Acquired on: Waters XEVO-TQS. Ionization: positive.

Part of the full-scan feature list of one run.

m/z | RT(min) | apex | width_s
227.206 | 0.37 | 9.5e6 | 22
226.630 | 0.37 | 8.0e6 | 19
350.055 | 0.42 | 1.0e7 | 38
185.529 | 0.47 | 1.0e7 | 28
349.991 | 0.47 | 9.6e6 | 28
349.607 | 0.53 | 9.7e6 | 28
105.116 | 0.58 | 1.0e7 | 22
104.924 | 0.58 | 9.9e6 | 35
351.080 | 0.58 | 9.2e6 | 28
147.115 | 0.63 | 1.1e7 | 28
104.796 | 0.63 | 1.0e7 | 25
349.735 | 0.63 | 1.0e7 | 35
349.863 | 0.63 | 9.8e6 | 35
323.937 | 0.69 | 1.5e7 | 28
345.638 | 0.69 | 1.1e7 | 32
349.543 | 0.69 | 9.9e6 | 19
325.985 | 0.74 | 1.2e7 | 28
146.667 | 0.74 | 1.0e7 | 19
145.323 | 0.74 | 8.9e6 | 22
159.984 | 0.74 | 8.7e6 | 38
325.857 | 0.79 | 1.3e7 | 38
324.065 | 0.79 | 1.3e7 | 38
348.007 | 0.79 | 1.2e7 | 35
321.440 | 0.79 | 1.2e7 | 28
323.617 | 0.79 | 1.0e7 | 38
139.561 | 0.90 | 1.1e8 | 35
157.871 | 0.90 | 1.1e8 | 19
157.935 | 0.90 | 1.0e8 | 19
158.063 | 0.90 | 1.0e8 | 19
158.255 | 0.90 | 7.5e7 | 16
158.319 | 0.90 | 5.5e7 | 13
182.391 | 0.90 | 4.8e7 | 16
98.074 | 0.90 | 4.7e7 | 13
139.113 | 0.90 | 4.6e7 | 13
98.138 | 0.90 | 4.6e7 | 16
139.177 | 0.90 | 4.6e7 | 13
138.921 | 0.90 | 4.5e7 | 16
97.945 | 0.90 | 4.5e7 | 16
98.009 | 0.90 | 4.4e7 | 13
139.049 | 0.90 | 4.1e7 | 16
